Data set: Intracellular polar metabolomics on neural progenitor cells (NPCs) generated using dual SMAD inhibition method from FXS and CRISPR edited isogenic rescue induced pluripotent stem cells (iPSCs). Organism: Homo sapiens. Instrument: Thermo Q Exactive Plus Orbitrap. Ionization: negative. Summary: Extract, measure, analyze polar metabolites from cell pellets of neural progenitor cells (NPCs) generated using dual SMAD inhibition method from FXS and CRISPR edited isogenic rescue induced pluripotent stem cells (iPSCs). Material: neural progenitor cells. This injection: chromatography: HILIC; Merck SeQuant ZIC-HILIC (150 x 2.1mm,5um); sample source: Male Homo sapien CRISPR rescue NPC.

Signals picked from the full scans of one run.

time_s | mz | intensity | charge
507 | 242.067 | 8.7e4 | -
507 | 251.105 | 8.6e4 | -
508 | 171.067 | 8.9e5 | -
508 | 71.012 | 8.9e5 | -
508 | 134.035 | 8.4e5 | -
508 | 136.050 | 7.9e5 | -
508 | 130.040 | 7.4e5 | -
508 | 150.066 | 5.7e5 | -
508 | 175.062 | 5.3e5 | -
508 | 162.066 | 4.7e5 | -
508 | 124.050 | 4.6e5 | -
508 | 144.056 | 4.3e5 | -
508 | 74.992 | 4.2e5 | -
508 | 190.073 | 3.9e5 | -
508 | 119.024 | 3.8e5 | -
508 | 189.077 | 3.7e5 | -
508 | 133.040 | 3.1e5 | -
508 | 225.089 | 3.1e5 | -
508 | 146.071 | 3.0e5 | -
508 | 204.051 | 2.9e5 | -
508 | 200.056 | 2.4e5 | -
508 | 228.089 | 2.4e5 | -
508 | 97.039 | 2.0e5 | -
508 | 183.067 | 2.0e5 | -
508 | 111.055 | 1.8e5 | -
508 | 229.084 | 1.5e5 | -
508 | 153.066 | 1.5e5 | -
508 | 338.067 | 1.4e5 | -
508 | 226.073 | 1.4e5 | -
508 | 137.939 | 1.3e5 | -
508 | 183.077 | 1.2e5 | -
508 | 236.056 | 1.2e5 | -
508 | 189.040 | 1.2e5 | -
508 | 252.100 | 9.9e4 | -
508 | 238.072 | 8.3e4 | -
508 | 328.046 | 1.8e5 | -
510 | 254.067 | 1.4e5 | -
510 | 248.079 | 1.1e5 | -
510 | 278.001 | 9.5e4 | -
510 | 305.045 | 2.1e5 | -
511 | 288.066 | 6.6e5 | 1
511 | 76.519 | 2.5e5 | -
511 | 90.985 | 1.8e5 | -
511 | 143.046 | 1.5e5 | -
511 | 244.048 | 1.0e5 | -
511 | 444.021 | 9.9e4 | -
511 | 157.086 | 9.8e4 | -
511 | 143.070 | 8.7e4 | -
511 | 97.180 | 8.7e4 | -
511 | 613.161 | 6.7e5 | -
511 | 651.109 | 9.4e4 | -
512 | 635.142 | 4.1e5 | 1
512 | 178.017 | 3.7e5 | -
512 | 90.970 | 3.6e5 | -
512 | 254.078 | 2.9e5 | 1
512 | 304.061 | 2.4e5 | -
512 | 488.162 | 2.3e5 | 1
512 | 177.033 | 1.9e5 | -
512 | 160.006 | 1.8e5 | -
512 | 209.056 | 1.3e5 | -
512 | 618.253 | 1.1e5 | -
512 | 228.099 | 1.0e5 | -
512 | 111.044 | 9.8e4 | -
512 | 157.030 | 9.3e4 | -
513 | 243.044 | 7.3e5 | -
513 | 328.059 | 7.0e5 | 1
513 | 382.100 | 2.7e5 | 1
513 | 261.055 | 2.2e5 | -
513 | 632.269 | 8.8e4 | 1
513 | 636.133 | 8.4e4 | -
514 | 306.091 | 5.6e5 | -
514 | 77.968 | 5.3e5 | 1
514 | 152.534 | 4.9e5 | -
514 | 614.164 | 1.7e5 | -
514 | 306.116 | 1.3e5 | -
514 | 264.109 | 9.4e4 | -
514 | 297.244 | 8.4e4 | -
514 | 306.111 | 9.9e4 | -
514 | 306.038 | 9.8e4 | -
515 | 146.038 | 5.9e5 | -
515 | 134.041 | 2.7e5 | -
515 | 320.011 | 1.9e5 | -
515 | 135.055 | 1.8e5 | -
515 | 306.042 | 1.7e5 | -
515 | 306.106 | 1.6e5 | -
515 | 210.088 | 1.4e5 | -
515 | 366.043 | 1.2e5 | -
515 | 72.008 | 1.1e5 | -
515 | 164.034 | 9.5e4 | -
515 | 177.040 | 9.2e4 | -
515 | 262.087 | 8.5e4 | -
517 | 121.040 | 8.9e5 | -
517 | 96.968 | 7.1e5 | -
517 | 91.029 | 6.4e5 | -
517 | 159.066 | 5.7e5 | -
517 | 134.035 | 5.6e5 | -
517 | 130.040 | 4.9e5 | -
517 | 150.066 | 3.4e5 | -
517 | 107.024 | 3.3e5 | -
517 | 172.062 | 3.1e5 | -
